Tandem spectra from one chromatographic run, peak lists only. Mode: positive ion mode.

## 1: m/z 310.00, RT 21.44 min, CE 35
174.91 : 7; 176.91 : 9; 201.90 : 15; 202.88 : 6; 203.89 : 30; 207.97 : 5; 209.02 : 8; 210.00 : 6; 211.01 : 5; 224.87 : 5; 239.85 : 4; 243.96 : 41; 245.00 : 26; 245.99 : 87; 246.99 : 22; 266.91 : 9; 267.90 : 80; 268.83 : 10; 280.87 : 14; 281.85 : 100; 282.89 : 14; 290.93 : 7

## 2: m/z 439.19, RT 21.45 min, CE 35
260.02 : 43; 270.92 : 2; 271.09 : 2; 273.58 : 3; 314.89 : 2; 324.77 : 3; 324.99 : 2; 326.95 : 2; 353.05 : 2; 356.77 : 7; 357.90 : 2; 374.50 : 2; 374.78 : 2; 392.02 : 2; 392.91 : 100; 393.90 : 12; 419.82 : 7; 420.03 : 9; 420.60 : 5; 420.92 : 13; 421.43 : 34; 421.94 : 29

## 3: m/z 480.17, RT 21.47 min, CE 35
168.96 : 88; 240.91 : 7; 247.01 : 30; 258.74 : 26; 264.88 : 14; 282.88 : 24; 294.78 : 39; 300.70 : 80; 312.04 : 25; 312.83 : 6; 314.41 : 7; 330.73 : 70; 395.49 : 6; 437.90 : 93; 438.80 : 13; 439.85 : 100; 455.16 : 6; 455.72 : 6; 457.20 : 7; 457.46 : 16; 462.02 : 8; 462.56 : 19

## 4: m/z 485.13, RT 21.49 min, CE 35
154.86 : 1; 184.82 : 1; 185.05 : 2; 262.98 : 2; 298.90 : 3; 315.91 : 1; 317.02 : 100; 318.03 : 12; 321.91 : 7; 323.90 : 3; 353.00 : 20; 353.96 : 4; 354.17 : 3; 355.00 : 1; 419.00 : 1; 427.06 : 1; 442.82 : 5; 443.57 : 1; 443.92 : 4; 455.92 : 1; 456.11 : 1; 467.03 : 2

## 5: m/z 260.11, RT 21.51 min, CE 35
97.92 : 100; 98.92 : 6; 139.95 : 3; 217.92 : 2; 219.85 : 1; 241.96 : 35; 243.01 : 6

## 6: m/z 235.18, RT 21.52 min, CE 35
85.95 : 100; 86.97 : 7

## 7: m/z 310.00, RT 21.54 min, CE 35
174.86 : 8; 176.82 : 7; 179.97 : 4; 201.91 : 16; 202.88 : 4; 203.91 : 16; 207.91 : 5; 208.08 : 4; 208.97 : 9; 209.96 : 4; 211.05 : 5; 239.89 : 4; 243.95 : 37; 244.96 : 19; 245.95 : 66; 246.96 : 15; 266.82 : 6; 267.82 : 60; 268.89 : 7; 280.95 : 12; 281.96 : 100; 282.93 : 10

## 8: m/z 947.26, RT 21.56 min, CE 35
316.97 : 3; 436.91 : 1; 483.77 : 2; 483.95 : 2; 485.01 : 100; 485.82 : 1; 486.20 : 2; 610.22 : 1; 611.05 : 1; 630.14 : 2; 741.00 : 1; 784.12 : 1; 831.82 : 2; 838.39 : 1; 882.75 : 1; 900.99 : 1; 903.86 : 1; 905.77 : 2; 910.89 : 1; 915.76 : 1; 928.89 : 1

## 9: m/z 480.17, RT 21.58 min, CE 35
149.99 : 11; 168.90 : 60; 246.99 : 26; 258.56 : 18; 258.88 : 18; 264.92 : 12; 282.57 : 8; 282.88 : 20; 294.37 : 11; 294.83 : 34; 300.64 : 86; 311.97 : 23; 330.78 : 72; 437.84 : 58; 438.80 : 16; 439.00 : 15; 439.87 : 100; 457.30 : 8; 457.55 : 10; 462.06 : 13; 462.38 : 20; 462.68 : 23

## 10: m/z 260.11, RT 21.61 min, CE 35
97.91 : 100; 98.86 : 7; 139.96 : 3; 242.01 : 30; 242.59 : 2; 243.06 : 9

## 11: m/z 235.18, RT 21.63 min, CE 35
85.91 : 100; 86.92 : 5; 193.80 : 1; 194.90 : 1

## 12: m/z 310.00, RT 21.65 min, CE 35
174.91 : 7; 176.90 : 10; 201.87 : 14; 203.88 : 26; 208.06 : 7; 208.96 : 8; 209.17 : 7; 210.06 : 5; 210.98 : 4; 224.86 : 4; 239.72 : 4; 243.98 : 31; 244.98 : 21; 245.92 : 68; 246.99 : 19; 266.86 : 9; 267.85 : 60; 268.74 : 7; 268.91 : 7; 280.91 : 14; 281.88 : 100; 282.88 : 14

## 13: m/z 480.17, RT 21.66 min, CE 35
168.94 : 15; 246.95 : 3; 258.75 : 6; 264.94 : 4; 282.53 : 3; 282.91 : 4; 294.90 : 9; 300.69 : 12; 312.03 : 6; 330.65 : 9; 434.75 : 3; 437.91 : 64; 438.90 : 13; 439.92 : 100; 451.86 : 3; 455.35 : 6; 455.80 : 3; 456.58 : 3; 456.85 : 3; 457.33 : 7; 457.59 : 9; 462.43 : 6

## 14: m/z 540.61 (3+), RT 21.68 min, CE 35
453.76 : 3; 456.11 : 3; 482.18 : 3; 491.16 : 15; 491.45 : 15; 497.63 : 5; 498.22 : 3; 509.71 : 12; 525.40 : 6; 525.90 : 6; 526.05 : 4; 582.58 : 4; 583.10 : 3; 626.18 : 4; 626.35 : 4; 679.64 : 3; 679.86 : 3; 680.19 : 5; 736.23 : 100; 736.80 : 87; 737.22 : 32; 737.78 : 6

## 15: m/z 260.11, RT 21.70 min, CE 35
97.94 : 100; 98.95 : 5; 139.94 : 2; 140.16 : 2; 217.89 : 2; 218.94 : 2; 241.00 : 1; 242.08 : 29; 243.05 : 7

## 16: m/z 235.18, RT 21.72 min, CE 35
85.95 : 100; 86.91 : 8; 193.91 : 1

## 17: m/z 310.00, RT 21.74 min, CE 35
174.81 : 4; 176.82 : 5; 201.91 : 14; 202.96 : 5; 203.91 : 24; 207.96 : 9; 208.89 : 8; 210.05 : 8; 211.01 : 3; 224.74 : 3; 243.96 : 27; 244.97 : 22; 246.01 : 70; 246.92 : 13; 248.03 : 3; 266.86 : 8; 267.83 : 58; 268.87 : 8; 280.98 : 18; 281.89 : 100; 282.71 : 9; 282.91 : 9

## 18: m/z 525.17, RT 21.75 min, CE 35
201.95 : 22; 211.95 : 11; 218.93 : 100; 219.92 : 9; 220.10 : 12; 260.99 : 6; 285.00 : 5; 291.08 : 5; 309.01 : 5; 363.06 : 4; 471.01 : 20; 471.96 : 9; 472.17 : 6; 478.99 : 4; 482.79 : 5; 483.58 : 6; 488.59 : 5; 489.02 : 25; 489.96 : 5; 506.83 : 26; 507.08 : 32; 508.03 : 7

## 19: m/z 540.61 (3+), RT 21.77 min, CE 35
456.10 : 3; 491.14 : 18; 491.52 : 13; 494.67 : 3; 497.78 : 6; 498.16 : 6; 498.63 : 3; 509.52 : 12; 509.81 : 8; 510.06 : 6; 525.47 : 7; 525.72 : 7; 582.60 : 4; 583.18 : 4; 626.17 : 3; 679.84 : 4; 680.08 : 4; 680.34 : 4; 736.28 : 100; 736.80 : 78; 737.23 : 40; 737.77 : 7

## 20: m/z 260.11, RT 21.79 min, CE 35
97.95 : 100; 98.96 : 6; 140.01 : 2; 218.81 : 2; 241.96 : 33; 243.05 : 6

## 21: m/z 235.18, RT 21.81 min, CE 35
85.95 : 100; 86.96 : 6

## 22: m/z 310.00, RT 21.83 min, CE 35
174.93 : 5; 176.91 : 10; 201.82 : 16; 202.82 : 3; 203.86 : 17; 207.98 : 5; 209.01 : 11; 209.93 : 6; 211.00 : 5; 239.95 : 4; 243.96 : 30; 244.88 : 19; 245.90 : 59; 246.94 : 24; 265.93 : 3; 266.84 : 8; 267.81 : 62; 268.81 : 9; 280.92 : 12; 281.90 : 100; 282.91 : 13; 290.91 : 3

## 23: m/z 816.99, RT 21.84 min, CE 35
241.93 : 8; 243.96 : 4; 343.86 : 12; 345.91 : 16; 347.89 : 6; 437.91 : 45; 438.89 : 8; 439.86 : 100; 440.86 : 14; 441.85 : 34; 442.89 : 3; 443.85 : 3; 455.42 : 2; 457.42 : 5; 457.72 : 4; 531.82 : 7; 533.85 : 13; 534.92 : 3; 535.83 : 4; 616.98 : 3; 618.91 : 4; 620.96 : 3

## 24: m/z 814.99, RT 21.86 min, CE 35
242.01 : 10; 243.95 : 5; 343.87 : 14; 345.87 : 18; 347.82 : 5; 437.87 : 75; 438.86 : 15; 439.86 : 100; 440.90 : 9; 441.91 : 20; 455.31 : 7; 455.62 : 5; 457.29 : 7; 457.57 : 6; 459.53 : 4; 531.91 : 13; 532.68 : 3; 532.82 : 4; 533.82 : 15; 536.01 : 5; 618.91 : 6; 619.11 : 5

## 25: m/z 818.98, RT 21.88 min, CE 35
241.99 : 8; 243.98 : 6; 343.90 : 6; 345.83 : 14; 346.02 : 15; 347.92 : 14; 437.84 : 22; 438.82 : 4; 439.82 : 100; 440.91 : 20; 441.87 : 82; 442.92 : 17; 443.94 : 17; 457.37 : 6; 457.63 : 6; 459.13 : 4; 459.43 : 5; 533.91 : 13; 535.88 : 10; 618.85 : 4; 619.14 : 5; 621.00 : 6

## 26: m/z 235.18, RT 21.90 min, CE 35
85.96 : 100; 86.96 : 6

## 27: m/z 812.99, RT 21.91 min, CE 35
241.96 : 12; 343.92 : 20; 345.93 : 12; 437.83 : 100; 438.85 : 11; 439.86 : 66; 455.37 : 10; 455.54 : 11; 531.96 : 22; 533.96 : 10; 619.08 : 10; 680.23 : 13; 680.78 : 36; 681.09 : 12; 681.29 : 14; 736.18 : 14; 736.75 : 22; 737.26 : 81; 737.70 : 24; 788.72 : 15; 789.05 : 10; 802.83 : 23

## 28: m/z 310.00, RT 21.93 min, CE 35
174.85 : 5; 176.85 : 7; 201.92 : 11; 202.73 : 4; 202.93 : 4; 203.86 : 22; 207.96 : 9; 208.85 : 6; 209.11 : 6; 209.97 : 5; 210.97 : 4; 224.80 : 4; 244.00 : 32; 245.00 : 23; 245.99 : 74; 246.95 : 19; 266.81 : 9; 267.86 : 71; 268.91 : 7; 280.95 : 13; 281.90 : 100; 282.91 : 11

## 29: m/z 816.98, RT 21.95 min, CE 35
241.91 : 6; 244.05 : 5; 343.65 : 6; 343.90 : 9; 345.90 : 18; 347.94 : 10; 437.91 : 28; 438.88 : 14; 439.86 : 100; 440.86 : 18; 441.87 : 56; 442.81 : 5; 443.89 : 8; 457.39 : 6; 457.67 : 6; 459.54 : 6; 531.87 : 6; 532.91 : 5; 533.87 : 11; 534.81 : 4; 535.91 : 6; 619.04 : 6

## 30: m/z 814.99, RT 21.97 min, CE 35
241.95 : 5; 243.87 : 4; 343.81 : 12; 345.90 : 14; 347.91 : 4; 437.92 : 53; 438.83 : 10; 438.98 : 9; 439.91 : 100; 440.86 : 12; 441.81 : 22; 455.22 : 3; 457.53 : 8; 531.77 : 9; 532.95 : 3; 533.65 : 6; 533.91 : 14; 534.82 : 3; 616.82 : 4; 618.96 : 9; 620.99 : 4; 796.03 : 3

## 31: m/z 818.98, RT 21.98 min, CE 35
241.77 : 5; 241.96 : 8; 243.99 : 7; 343.87 : 9; 345.83 : 20; 347.82 : 16; 437.85 : 21; 438.89 : 6; 439.82 : 100; 440.79 : 22; 441.86 : 89; 442.83 : 14; 443.95 : 21; 457.52 : 7; 457.99 : 4; 459.55 : 7; 531.83 : 4; 533.91 : 15; 535.85 : 13; 537.75 : 4; 618.95 : 7; 620.92 : 6

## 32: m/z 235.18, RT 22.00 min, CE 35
85.91 : 100; 86.79 : 4; 87.03 : 5; 178.87 : 1; 194.88 : 2

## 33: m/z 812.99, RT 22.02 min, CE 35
241.97 : 9; 343.89 : 14; 345.86 : 13; 437.88 : 81; 438.95 : 9; 439.87 : 44; 455.31 : 11; 531.95 : 14; 666.58 : 10; 680.11 : 13; 680.63 : 37; 681.22 : 10; 723.32 : 11; 737.24 : 100; 737.64 : 34; 737.82 : 33; 738.24 : 9; 788.72 : 19; 789.29 : 9; 794.31 : 8; 802.35 : 10; 802.77 : 31

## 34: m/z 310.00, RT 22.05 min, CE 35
174.81 : 4; 176.85 : 10; 201.96 : 12; 202.88 : 3; 203.95 : 22; 207.96 : 7; 208.93 : 8; 209.96 : 4; 210.87 : 3; 211.08 : 3; 239.85 : 5; 243.92 : 26; 245.01 : 19; 245.96 : 56; 247.00 : 18; 252.92 : 3; 266.80 : 7; 267.82 : 59; 268.82 : 6; 280.99 : 12; 281.96 : 100; 282.90 : 12

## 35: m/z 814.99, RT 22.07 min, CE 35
241.92 : 14; 243.87 : 5; 341.85 : 4; 343.83 : 21; 344.82 : 4; 345.82 : 17; 437.92 : 98; 438.86 : 13; 439.88 : 100; 440.90 : 11; 441.16 : 5; 441.92 : 23; 455.45 : 7; 457.14 : 4; 457.51 : 6; 531.91 : 12; 532.96 : 3; 533.82 : 17; 535.83 : 4; 617.07 : 6; 618.98 : 8; 738.94 : 4

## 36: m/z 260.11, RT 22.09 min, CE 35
97.88 : 100; 98.90 : 4; 140.00 : 2; 240.56 : 1; 240.77 : 1; 242.00 : 33; 243.01 : 6

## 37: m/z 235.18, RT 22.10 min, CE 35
85.95 : 100; 86.98 : 4

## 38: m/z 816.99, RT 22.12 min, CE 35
241.97 : 9; 244.00 : 4; 343.82 : 12; 345.92 : 13; 347.86 : 7; 348.09 : 5; 437.92 : 48; 438.90 : 6; 439.87 : 100; 440.85 : 16; 441.87 : 40; 442.91 : 6; 457.44 : 6; 457.68 : 5; 459.74 : 4; 531.69 : 5; 531.95 : 7; 533.86 : 14; 534.91 : 5; 535.88 : 8; 619.00 : 6; 620.91 : 4

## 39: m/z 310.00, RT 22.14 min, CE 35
174.83 : 4; 176.94 : 8; 201.85 : 15; 202.96 : 3; 203.88 : 25; 207.96 : 5; 209.05 : 8; 209.86 : 4; 210.03 : 3; 211.08 : 3; 239.77 : 3; 239.97 : 4; 244.01 : 33; 244.99 : 16; 245.96 : 77; 246.96 : 16; 266.88 : 9; 267.82 : 62; 268.83 : 9; 280.90 : 14; 281.87 : 100; 282.90 : 9

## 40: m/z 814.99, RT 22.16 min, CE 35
241.87 : 8; 343.86 : 13; 345.83 : 20; 437.93 : 81; 438.94 : 16; 439.89 : 100; 440.83 : 7; 440.99 : 7; 441.94 : 35; 454.86 : 6; 455.00 : 6; 455.21 : 6; 455.51 : 5; 457.70 : 5; 457.89 : 5; 531.63 : 8; 531.93 : 10; 533.92 : 19; 535.87 : 7; 616.90 : 6; 619.02 : 5; 797.26 : 5

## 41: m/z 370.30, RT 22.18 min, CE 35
104.93 : 2; 122.00 : 100; 123.02 : 8; 173.03 : 3; 249.01 : 27; 250.08 : 3; 322.92 : 2; 323.89 : 5; 324.67 : 1; 324.86 : 1; 325.08 : 1; 350.96 : 1; 351.62 : 1; 351.87 : 2; 352.94 : 3; 355.00 : 2

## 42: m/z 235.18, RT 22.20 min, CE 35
85.92 : 100; 86.95 : 5; 179.02 : 1; 193.72 : 1

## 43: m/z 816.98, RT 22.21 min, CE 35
241.99 : 7; 244.06 : 4; 342.09 : 4; 343.70 : 7; 343.95 : 7; 345.91 : 17; 347.90 : 6; 437.82 : 40; 438.65 : 6; 438.91 : 9; 439.89 : 100; 440.83 : 19; 441.85 : 39; 442.90 : 5; 443.96 : 4; 455.72 : 4; 457.63 : 4; 459.32 : 4; 533.88 : 11; 535.81 : 6; 618.97 : 8; 620.88 : 4

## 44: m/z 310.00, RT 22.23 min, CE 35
174.86 : 6; 176.80 : 5; 179.96 : 3; 201.87 : 11; 202.87 : 4; 203.86 : 17; 207.96 : 6; 208.99 : 8; 209.91 : 7; 210.92 : 4; 224.89 : 3; 239.92 : 4; 243.98 : 27; 244.93 : 21; 245.92 : 64; 246.99 : 17; 266.88 : 8; 267.82 : 58; 268.85 : 7; 280.92 : 12; 281.93 : 100; 282.92 : 11

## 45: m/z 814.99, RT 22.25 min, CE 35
241.91 : 12; 244.03 : 4; 343.92 : 16; 345.92 : 15; 347.95 : 5; 437.85 : 83; 438.83 : 14; 439.79 : 100; 440.83 : 8; 441.49 : 4; 441.91 : 21; 455.42 : 5; 455.83 : 4; 456.11 : 3; 457.10 : 4; 457.47 : 8; 531.92 : 11; 533.92 : 18; 535.89 : 4; 616.88 : 5; 617.09 : 4; 618.97 : 9

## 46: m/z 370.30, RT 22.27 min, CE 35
104.96 : 2; 121.95 : 100; 122.95 : 7; 173.07 : 2; 249.00 : 31; 250.03 : 4; 323.77 : 1; 323.95 : 1; 352.90 : 2

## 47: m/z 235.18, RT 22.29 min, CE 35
85.92 : 100; 87.00 : 5; 194.95 : 2; 214.98 : 2

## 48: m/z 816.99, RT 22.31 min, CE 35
241.84 : 8; 241.99 : 8; 243.94 : 4; 343.81 : 10; 345.87 : 16; 346.77 : 4; 347.91 : 8; 437.91 : 35; 438.91 : 8; 439.90 : 100; 440.86 : 13; 441.84 : 44; 443.88 : 7; 457.01 : 4; 457.26 : 4; 457.63 : 6; 531.78 : 6; 533.86 : 11; 534.89 : 4; 535.85 : 7; 618.89 : 4; 619.12 : 6

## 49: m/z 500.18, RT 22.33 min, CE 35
273.14 : 2; 275.03 : 3; 285.07 : 5; 301.07 : 1; 302.91 : 100; 303.90 : 2; 320.84 : 3; 379.05 : 2; 453.82 : 1; 456.16 : 3; 457.30 : 1; 463.26 : 1; 464.74 : 14; 481.07 : 1; 482.05 : 2; 482.52 : 2; 482.73 : 1; 482.95 : 1

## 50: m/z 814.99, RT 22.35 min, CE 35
241.83 : 11; 243.89 : 4; 341.86 : 3; 343.91 : 20; 345.88 : 20; 347.74 : 4; 437.90 : 78; 438.94 : 11; 439.90 : 100; 440.91 : 10; 441.91 : 27; 455.24 : 5; 455.49 : 5; 457.32 : 7; 531.78 : 9; 532.12 : 5; 532.95 : 5; 533.76 : 12; 535.77 : 3; 616.85 : 6; 619.00 : 10; 722.81 : 3

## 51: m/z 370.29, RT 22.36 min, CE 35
104.91 : 2; 105.07 : 2; 121.96 : 100; 122.95 : 8; 172.92 : 2; 204.93 : 2; 248.91 : 24; 249.94 : 2; 323.99 : 2; 351.10 : 2; 352.82 : 1; 353.04 : 1; 361.54 : 1; 361.91 : 2

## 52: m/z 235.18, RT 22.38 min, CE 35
85.97 : 100; 86.91 : 5; 193.85 : 1; 194.91 : 1; 214.83 : 1

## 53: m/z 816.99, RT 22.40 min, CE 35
242.07 : 7; 244.00 : 10; 343.66 : 8; 343.86 : 11; 345.91 : 21; 347.89 : 13; 437.85 : 35; 438.87 : 16; 439.78 : 100; 440.86 : 35; 441.91 : 47; 443.96 : 8; 457.45 : 10; 533.59 : 10; 533.87 : 21; 534.98 : 9; 535.86 : 15; 618.88 : 10; 620.00 : 6; 621.10 : 7; 777.86 : 8; 786.27 : 8

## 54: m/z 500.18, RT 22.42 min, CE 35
275.02 : 1; 285.00 : 5; 302.99 : 100; 304.03 : 1; 320.78 : 3; 379.10 : 1; 418.50 : 1; 446.91 : 1; 463.57 : 1; 464.69 : 15; 482.69 : 2; 482.95 : 3

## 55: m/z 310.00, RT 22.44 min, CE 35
174.82 : 6; 176.87 : 6; 179.91 : 5; 201.95 : 18; 203.94 : 23; 207.93 : 5; 209.01 : 9; 209.98 : 6; 210.93 : 6; 243.96 : 26; 244.98 : 19; 245.96 : 53; 246.83 : 10; 247.04 : 16; 265.81 : 4; 266.65 : 4; 266.91 : 6; 267.86 : 60; 268.87 : 6; 280.92 : 11; 281.91 : 100; 282.92 : 13

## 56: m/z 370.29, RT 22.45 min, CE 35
104.96 : 3; 121.92 : 100; 122.96 : 6; 172.75 : 1; 173.00 : 3; 204.93 : 3; 248.97 : 29; 249.92 : 3; 250.18 : 3; 322.91 : 2; 323.88 : 4; 324.81 : 2; 328.98 : 1; 334.89 : 1; 350.88 : 2; 352.95 : 3; 354.90 : 3; 360.35 : 1

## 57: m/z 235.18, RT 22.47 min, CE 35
85.91 : 100; 86.92 : 4; 193.74 : 1; 194.90 : 1; 214.99 : 1

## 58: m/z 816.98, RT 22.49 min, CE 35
241.99 : 8; 243.99 : 6; 343.78 : 8; 344.00 : 6; 345.91 : 17; 347.86 : 7; 437.86 : 48; 438.71 : 8; 438.91 : 9; 439.85 : 100; 440.83 : 16; 441.87 : 47; 442.91 : 8; 443.72 : 6; 457.09 : 7; 457.57 : 6; 531.80 : 6; 532.00 : 6; 533.91 : 15; 535.70 : 5; 618.83 : 7; 619.04 : 7

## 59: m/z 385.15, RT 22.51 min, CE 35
204.89 : 9; 210.86 : 24; 223.04 : 100; 224.05 : 10; 264.89 : 31; 271.04 : 88; 272.08 : 20; 302.98 : 11; 303.49 : 13; 304.16 : 10; 317.87 : 9; 342.56 : 17; 342.84 : 20; 343.75 : 8; 344.92 : 19; 349.01 : 14; 365.89 : 15; 366.09 : 9; 366.48 : 18; 366.86 : 23; 367.12 : 18; 368.03 : 8

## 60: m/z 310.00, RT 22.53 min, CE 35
174.95 : 5; 176.87 : 8; 179.91 : 3; 201.87 : 15; 202.84 : 5; 203.86 : 21; 208.04 : 6; 209.02 : 9; 209.96 : 7; 239.77 : 3; 239.94 : 4; 243.99 : 36; 244.94 : 25; 245.95 : 69; 246.92 : 20; 266.90 : 8; 267.87 : 64; 268.82 : 8; 280.90 : 11; 281.89 : 100; 282.89 : 12; 290.97 : 4

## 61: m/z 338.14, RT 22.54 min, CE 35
157.92 : 8; 175.92 : 100; 176.94 : 1; 290.98 : 1; 295.75 : 4; 297.01 : 9; 297.88 : 3; 302.96 : 2; 317.49 : 1; 318.99 : 4; 319.98 : 2; 320.91 : 2; 328.09 : 1

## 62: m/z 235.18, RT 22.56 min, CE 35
85.92 : 100; 86.92 : 6; 194.88 : 1

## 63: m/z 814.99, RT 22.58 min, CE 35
241.99 : 12; 243.99 : 7; 343.92 : 23; 345.86 : 20; 345.99 : 22; 437.86 : 99; 438.82 : 20; 439.18 : 6; 439.85 : 100; 440.92 : 11; 441.95 : 25; 455.31 : 6; 455.71 : 7; 457.45 : 8; 457.81 : 6; 531.94 : 19; 533.92 : 25; 616.94 : 7; 617.21 : 5; 618.90 : 6; 619.14 : 5; 738.86 : 6

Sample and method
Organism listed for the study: Lotus japonicus
Instrument: LTQ-FT (Thermo Fisher Scientific)
Sample: organism: Lotus japonicus; ecotype: B-129; tissue: stem
Dataset: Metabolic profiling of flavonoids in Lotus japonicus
